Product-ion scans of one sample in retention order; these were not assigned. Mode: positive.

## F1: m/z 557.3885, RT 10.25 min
355.111=1000
356.110=95
444.184=341
445.192=49
555.371=62

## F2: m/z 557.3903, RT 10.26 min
209.107=41
216.882=47
355.109=1000
356.113=68
444.185=891
445.187=82
491.273=43

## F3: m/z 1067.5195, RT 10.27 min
226.952=137
229.151=92
256.136=87
339.136=1000
340.137=516
428.211=438
495.556=85
545.301=752
546.304=494
629.677=92

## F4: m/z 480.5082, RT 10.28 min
152.113=230
223.041=230
223.094=240
226.954=249
265.177=281
336.185=226
413.263=1000
460.308=230
477.355=295
478.358=286

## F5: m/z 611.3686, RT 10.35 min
111.118=500
226.953=1000
252.875=500
301.718=605
322.156=535
349.208=535
395.244=632
409.223=649
540.895=561
609.441=570

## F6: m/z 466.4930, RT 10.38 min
129.052=962
226.958=846
236.132=866
239.082=866
252.161=827
253.142=943
277.172=1000
284.892=962
393.162=846
462.843=846

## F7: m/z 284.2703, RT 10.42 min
131.969=830
133.038=849
133.103=792
156.142=792
188.186=887
212.874=698
214.185=811
251.201=1000
268.299=943

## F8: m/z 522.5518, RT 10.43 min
184.891=1000
231.119=889
265.179=691
265.185=629
279.206=666
306.211=593
335.168=679
422.214=666
463.395=889
464.387=629

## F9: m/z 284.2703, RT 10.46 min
98.092=523
113.056=523
181.957=546
199.092=546
242.011=616
251.132=558
260.106=546
266.280=535
282.210=558
282.277=1000

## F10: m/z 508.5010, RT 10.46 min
107.098=674
151.086=570
174.974=558
226.946=1000
232.133=558
256.267=884
284.304=570
306.898=791
320.237=593
348.270=884

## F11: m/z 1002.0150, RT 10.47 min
226.953=99
294.937=73
388.846=58
430.904=53
474.326=53
480.550=59
494.566=1000
495.567=462
496.571=108
924.319=53

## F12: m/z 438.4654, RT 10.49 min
186.883=327
193.010=321
208.136=333
242.281=532
261.273=417
317.005=340
371.159=1000
391.821=321
392.794=321
406.234=391

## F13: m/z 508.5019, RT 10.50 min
158.964=659
159.125=461
213.164=362
256.263=1000
284.292=461
295.196=674
306.893=390
361.234=397
441.302=695
506.555=475

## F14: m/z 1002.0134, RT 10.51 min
226.951=193
302.223=44
430.921=79
493.848=52
494.564=1000
495.568=304
496.527=47
496.569=174
566.902=51
864.779=64

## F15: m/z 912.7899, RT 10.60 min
146.121=111
226.954=420
362.932=155
494.565=1000
495.570=233
496.567=265
908.555=129
909.646=175
910.589=115
910.658=127

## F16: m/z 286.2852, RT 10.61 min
103.071=86
215.226=90
226.232=77
226.954=76
244.895=107
266.285=86
268.302=127
269.301=83
283.992=77
284.295=1000

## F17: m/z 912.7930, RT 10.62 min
158.961=72
226.953=140
227.122=79
362.928=102
447.896=108
494.565=1000
495.569=369
906.840=73
909.648=179
910.615=81

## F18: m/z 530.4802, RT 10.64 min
158.962=404
166.087=173
209.092=162
209.130=159
226.951=1000
228.960=199
254.110=165
257.136=153
398.361=159
430.913=259

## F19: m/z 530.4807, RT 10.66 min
157.088=141
158.963=165
171.040=170
226.951=1000
361.691=128
362.934=143
371.242=133
398.370=188
494.280=128
528.555=175

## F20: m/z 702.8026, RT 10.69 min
158.965=243
226.950=847
294.938=168
327.093=110
362.928=414
363.926=198
430.916=1000
494.558=129
498.895=580
566.886=205

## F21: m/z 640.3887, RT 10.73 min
226.954=625
227.009=405
275.182=399
283.259=333
530.530=357
571.284=345
637.367=321
637.426=518
637.977=1000
638.339=405

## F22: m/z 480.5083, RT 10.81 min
181.084=918
207.137=545
256.299=800
305.212=1000
365.236=500
406.957=527
441.301=582
442.303=536
477.298=591
477.331=555

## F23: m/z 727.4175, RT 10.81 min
226.949=491
252.876=426
254.876=194
320.866=246
326.205=201
362.928=211
430.922=177
592.815=222
685.436=1000
686.437=474

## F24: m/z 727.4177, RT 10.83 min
226.955=605
252.880=585
351.222=401
386.193=355
456.846=427
524.823=638
593.822=493
685.435=1000
686.428=875
687.449=434

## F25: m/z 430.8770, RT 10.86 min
79.056=73
86.089=70
158.963=353
184.891=199
226.951=1000
227.953=111
289.179=76
362.928=114
428.304=99
428.737=76

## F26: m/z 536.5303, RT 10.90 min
200.957=395
226.950=433
249.148=548
256.263=401
268.946=420
270.313=484
284.294=1000
533.551=395
534.566=471
534.819=586

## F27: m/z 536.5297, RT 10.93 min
118.126=648
191.157=582
226.961=605
249.148=1000
256.273=593
260.862=627
284.300=923
319.226=769
380.831=593
466.833=582

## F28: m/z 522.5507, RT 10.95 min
181.089=405
184.890=878
223.100=439
320.859=1000
385.334=405
453.159=574
456.843=615
519.333=507
520.262=392
520.586=763

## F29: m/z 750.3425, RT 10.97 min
226.954=43
709.383=1000
710.384=464
711.383=525
712.385=220

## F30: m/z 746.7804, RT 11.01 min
158.963=42
226.950=40
709.381=1000
710.383=327
711.381=108

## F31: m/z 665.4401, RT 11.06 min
140.025=253
158.966=357
226.950=1000
243.176=268
311.306=268
362.924=530
364.247=272
430.911=789
459.167=296
521.395=272

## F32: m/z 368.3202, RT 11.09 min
184.889=200
199.964=127
282.314=1000
283.326=252
308.333=188
324.327=197
326.342=964
327.340=258
327.368=152
366.426=136

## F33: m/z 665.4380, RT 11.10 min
158.965=378
179.976=278
226.953=1000
235.135=285
253.872=237
311.290=230
354.226=261
362.926=268
430.916=752
459.173=227

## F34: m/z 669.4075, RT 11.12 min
158.961=262
226.950=1000
362.924=441
405.211=202
498.898=213
665.497=467
666.496=222
666.998=205
667.410=193
667.500=551

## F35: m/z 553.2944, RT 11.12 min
254.063=53
441.215=135
497.278=1000
498.283=353
499.293=82
515.283=58
550.620=167
551.371=65
551.495=56
551.629=112

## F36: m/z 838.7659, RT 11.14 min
158.964=224
226.952=1000
362.923=287
430.912=458
498.900=300
566.888=393
568.898=111
634.875=241
702.858=452
770.838=170

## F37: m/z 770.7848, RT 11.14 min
226.950=1000
294.940=181
362.925=453
430.910=566
498.898=411
566.875=279
634.865=255
702.849=185
727.479=360
728.483=160

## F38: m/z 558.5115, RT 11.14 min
158.964=558
226.949=1000
268.960=624
278.770=649
420.791=624
555.837=597
556.318=714
556.360=948
556.489=610
556.585=585

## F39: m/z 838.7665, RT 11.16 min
226.951=1000
227.955=215
362.923=411
430.914=360
498.897=355
566.888=579
634.867=302
702.858=522
703.866=317
770.852=287

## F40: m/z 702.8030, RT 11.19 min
158.964=212
226.952=446
226.982=120
362.925=416
430.914=1000
431.916=202
494.568=103
498.899=195
634.880=119
669.969=179

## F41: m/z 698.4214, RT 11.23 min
158.963=239
226.952=1000
294.947=111
362.922=210
363.943=121
430.916=368
566.894=257
634.871=123
669.463=138
695.526=118

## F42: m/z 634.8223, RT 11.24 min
158.966=714
226.951=949
294.935=138
329.205=186
362.925=938
430.916=1000
432.914=140
498.897=140
575.423=225
633.114=163

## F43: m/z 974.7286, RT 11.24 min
158.966=302
226.952=1000
362.926=242
430.908=380
438.496=244
494.567=536
495.568=378
498.917=329
566.884=209
838.840=204

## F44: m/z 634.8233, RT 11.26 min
158.965=503
226.950=898
305.172=154
362.926=545
430.911=1000
498.900=187
510.554=140
566.890=201
632.123=172
633.109=142

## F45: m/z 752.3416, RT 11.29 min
226.950=293
579.348=183
695.346=135
706.487=123
709.376=1000
710.381=534
711.374=905
712.376=356
749.482=178
750.551=148

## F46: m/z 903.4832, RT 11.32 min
158.964=315
226.952=1000
294.935=146
362.926=390
430.920=162
498.899=171
566.891=149
634.880=356
702.862=453
770.843=214

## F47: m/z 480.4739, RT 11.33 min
102.092=165
116.106=142
166.106=171
226.954=261
228.231=409
235.134=330
256.264=1000
258.269=186
284.297=183
477.482=157

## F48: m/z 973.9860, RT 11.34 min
226.952=815
294.945=115
362.928=285
430.913=156
494.565=1000
495.571=533
566.902=126
770.851=150
838.837=203
906.825=103

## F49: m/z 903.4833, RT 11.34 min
158.964=283
226.952=1000
362.927=274
520.242=165
566.901=227
575.268=172
634.866=250
662.315=161
702.876=235
770.856=213

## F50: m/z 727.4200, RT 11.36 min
166.064=360
226.953=689
227.959=335
252.878=389
351.247=312
363.233=318
522.814=365
657.363=371
685.432=946
686.431=1000

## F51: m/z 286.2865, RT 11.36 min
97.074=519
106.083=506
144.107=691
217.080=494
217.101=642
218.922=457
263.884=519
284.294=654
284.331=1000

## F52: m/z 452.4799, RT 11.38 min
226.953=816
228.268=554
239.186=554
242.283=1000
317.234=447
338.113=505
360.012=486
413.279=544
420.183=592
450.268=524

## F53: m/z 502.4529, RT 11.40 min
123.073=532
133.100=492
158.965=564
226.953=897
227.955=1000
289.173=516
320.863=691
362.919=492
466.328=468
500.516=588

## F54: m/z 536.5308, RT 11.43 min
222.129=335
226.956=386
268.292=316
282.283=251
284.293=1000
285.297=479
355.203=321
363.005=251
469.328=377
534.588=298

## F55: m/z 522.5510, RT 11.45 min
183.099=152
268.311=170
270.312=188
284.289=188
357.144=152
388.845=221
480.509=531
481.514=603
519.329=236
520.580=1000

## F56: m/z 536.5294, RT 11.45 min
109.992=540
162.942=660
234.988=530
284.293=1000
340.176=760
399.369=700
453.792=620
492.541=710
534.327=810
534.564=980

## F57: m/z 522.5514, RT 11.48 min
216.927=244
226.959=333
252.880=225
270.315=296
320.865=315
330.839=258
388.853=378
480.516=1000
520.320=244
520.581=978

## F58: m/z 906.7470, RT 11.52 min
226.952=1000
226.996=125
362.926=237
430.918=211
498.894=199
566.887=204
634.881=347
702.859=186
770.851=167
903.555=253

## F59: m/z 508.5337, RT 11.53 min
181.083=425
183.098=766
216.922=425
226.953=608
284.292=575
371.153=542
372.155=616
505.505=616
506.525=425
506.564=1000

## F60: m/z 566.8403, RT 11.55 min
158.965=262
226.953=1000
227.955=99
294.941=250
362.927=762
363.930=88
364.938=73
430.914=475
498.898=105
510.552=78

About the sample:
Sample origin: Cyanobacteria
Acquired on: maXis
Preparation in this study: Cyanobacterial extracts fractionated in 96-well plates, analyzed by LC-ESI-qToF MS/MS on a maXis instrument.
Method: LC-ESI-qToF MS/MS, maXis
Dataset: Cyanobacteria
